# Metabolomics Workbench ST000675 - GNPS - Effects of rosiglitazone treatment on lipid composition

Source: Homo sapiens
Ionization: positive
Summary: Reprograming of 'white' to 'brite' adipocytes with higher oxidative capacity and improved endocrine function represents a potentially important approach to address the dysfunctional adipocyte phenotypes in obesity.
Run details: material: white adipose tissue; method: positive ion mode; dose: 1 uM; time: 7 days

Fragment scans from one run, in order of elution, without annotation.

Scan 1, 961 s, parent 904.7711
strong (>30%): 603.532 604.536 605.546
medium (5-30%): 577.516 631.564
weak (<5%): 607.558 887.797

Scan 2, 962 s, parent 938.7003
strong (>30%): 853.722 938.705
medium (5-30%): 856.745 880.740
weak (<5%): 327.226 577.523 627.531 856.707 878.682 878.720 880.803 894.730

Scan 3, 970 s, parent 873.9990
strong (>30%): 574.489 575.501 576.505 600.504 602.520 856.743
medium (5-30%): 573.485 577.517 578.521 599.500 601.516
weak (<5%): 838.733

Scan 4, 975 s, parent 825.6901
strong (>30%): 552.505 825.691
medium (5-30%): 551.501
weak (<5%): 524.473 579.539

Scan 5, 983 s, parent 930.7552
strong (>30%): 603.533 631.564
medium (5-30%): 601.518 605.547 629.548 630.548 633.578 913.820

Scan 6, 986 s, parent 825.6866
strong (>30%): 552.505 825.692
medium (5-30%): 551.501
weak (<5%): 524.475 579.528 580.534

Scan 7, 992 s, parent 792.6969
strong (>30%): 792.704
medium (5-30%): 493.419 495.442 519.439 521.457 547.471 549.483 575.501
weak (<5%): 577.518 603.533 607.561

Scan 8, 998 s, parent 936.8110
strong (>30%): 936.804
medium (5-30%): 851.702 854.726
weak (<5%): 635.584 654.553 878.718 878.745

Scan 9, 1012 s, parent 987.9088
strong (>30%): 905.754 987.908
medium (5-30%): 688.627 881.754
weak (<5%): 102.129 603.528 604.535 902.735

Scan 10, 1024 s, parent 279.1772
strong (>30%): 98.976 149.023 158.996 159.033 201.046
medium (5-30%): 158.012 205.085 219.017 219.054 219.089

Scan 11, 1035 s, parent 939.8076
strong (>30%): 881.757 939.816
medium (5-30%): 854.725 879.735
weak (<5%): 59.063 617.510 857.739 895.718

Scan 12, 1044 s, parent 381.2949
strong (>30%): 381.296
medium (5-30%): 102.129 216.986 260.955 280.103 320.935
weak (<5%): 88.116 103.129 200.976 320.958 320.981

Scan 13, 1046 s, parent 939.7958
strong (>30%): 854.728 881.756
medium (5-30%): 59.063 857.755 879.727 879.762
weak (<5%): 855.718

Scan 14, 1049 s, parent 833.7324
strong (>30%): 833.739
medium (5-30%): 536.471 562.498 575.506 576.513 577.511 773.400 815.665
weak (<5%): 59.064 534.461 535.464 536.496 538.483 547.462 548.467 548.485 551.489 560.490 561.541 574.477 574.492 576.470 715.468 726.362 746.503 773.423 797.493 816.717

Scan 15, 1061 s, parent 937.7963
strong (>30%): 937.808
medium (5-30%): 855.738 879.739
weak (<5%): 852.714 877.727 893.707

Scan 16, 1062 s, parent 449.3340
strong (>30%): 59.064 387.092
medium (5-30%): 84.083 88.114 166.087 203.067 218.959 226.913 238.921 263.099 279.029 284.917 284.986 288.904 300.992 306.934 307.220 320.200 328.988 329.044 344.961 345.016 345.049 348.195 361.023 365.099 366.177 366.219 366.979 387.023 389.042 389.083 389.108
weak (<5%): 245.010 354.947

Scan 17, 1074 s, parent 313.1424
strong (>30%): 91.057 149.023 205.085
medium (5-30%): 164.926 252.992

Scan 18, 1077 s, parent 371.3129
strong (>30%): 59.064 329.177 371.316
medium (5-30%): 83.054 88.110 107.083 129.057 147.063 164.915 178.997 179.991 198.895 200.095 223.092 253.129 266.982 292.994 309.054 310.935 310.954 310.997 311.155 353.042 353.190 353.226 354.238 355.054 355.088
weak (<5%): 71.092 128.954 266.046 284.194 288.097 292.901 308.993 311.043

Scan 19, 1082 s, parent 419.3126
strong (>30%): 149.018 149.029 192.878 210.890 234.896 234.929 298.954 298.983 338.969 358.965 359.000
medium (5-30%): 71.090 172.951 190.094 252.079 252.931 256.958 298.931 314.921 358.924
weak (<5%): 101.107

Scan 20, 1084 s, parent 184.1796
strong (>30%): 82.999 101.007 143.057 184.182
medium (5-30%): 101.113 124.021 124.025 161.067

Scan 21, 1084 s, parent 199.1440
strong (>30%): 98.961 98.976 157.973 158.016 199.144
medium (5-30%): 57.939 85.946 97.990 116.946 116.985 140.007 158.008 180.977
weak (<5%): 140.000 157.096

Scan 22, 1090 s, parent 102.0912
strong (>30%): 60.048 102.094
medium (5-30%): 58.069 60.084 74.099

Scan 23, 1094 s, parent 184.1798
strong (>30%): 82.999 101.008 124.024 143.053 184.182
medium (5-30%): 101.108 142.058 142.086 143.016

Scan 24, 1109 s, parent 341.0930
strong (>30%): 341.096
medium (5-30%): 152.063 158.906 233.034 236.944 254.850 296.951
weak (<5%): 114.920 165.079 229.047 254.952 280.921

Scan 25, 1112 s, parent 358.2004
strong (>30%): 256.964 341.093
medium (5-30%): 229.044 358.202
weak (<5%): 152.060 265.064 298.963

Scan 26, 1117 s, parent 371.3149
strong (>30%): 59.066 129.055
medium (5-30%): 101.104 204.971 222.975 251.101 278.980 310.944 311.116 326.293
